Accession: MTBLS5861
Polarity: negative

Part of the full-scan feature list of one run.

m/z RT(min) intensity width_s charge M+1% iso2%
834.583 8.99 2.6e4 13 - - -
859.283 8.99 2.6e4 7 3 238 -
859.213 8.99 2.5e4 7 2 110 -
859.180 8.99 2.3e4 7 1 62 -
934.670 8.99 1.9e4 10 - - -
860.078 8.99 1.9e4 7 - - -
716.527 8.99 1.8e4 12 - - -
861.646 8.99 1.6e4 8 - - -
859.905 8.99 1.6e4 7 - - -
860.597 8.99 1.5e4 7 - - -
860.627 8.99 1.5e4 8 - - -
876.628 8.99 1.3e4 13 - - -
890.644 9.01 8.2e4 17 1 54 57
745.497 9.01 6.4e4 11 1 56 -
862.613 9.01 5.1e4 15 1 55 40
888.630 9.01 4.9e4 20 1 62 -
811.527 9.01 3.2e4 13 1 35 -
807.615 9.01 2.7e4 13 1 48 -
807.645 9.01 2.0e4 8 - - -
826.681 9.01 1.7e4 8 - - -
248.974 9.01 1.4e4 13 - - -
955.494 9.01 1.2e4 7 - - -
983.464 9.04 7.5e4 7 1 61 -
884.451 9.04 4.3e4 8 - - -
747.519 9.04 3.8e4 7 1 44 -
850.576 9.04 3.8e4 15 1 55 32
884.901 9.04 3.5e4 7 - - -
884.381 9.04 3.3e4 8 - - -
884.172 9.04 2.5e4 8 - - -
312.854 9.04 2.5e4 13 - - -
312.872 9.04 2.0e4 15 - - -
884.135 9.04 2.0e4 8 - - -
884.484 9.04 1.7e4 11 - - -
884.033 9.04 1.3e4 12 - - -
858.012 9.04 1.2e4 8 - - -
883.661 9.07 2.1e5 8 1 41 23
952.505 9.07 1.8e5 10 2 98 -
753.546 9.07 1.4e5 8 1 43 12
883.796 9.07 1.2e5 7 1 28 -
1084.056 9.07 4.7e4 7 2 120 -
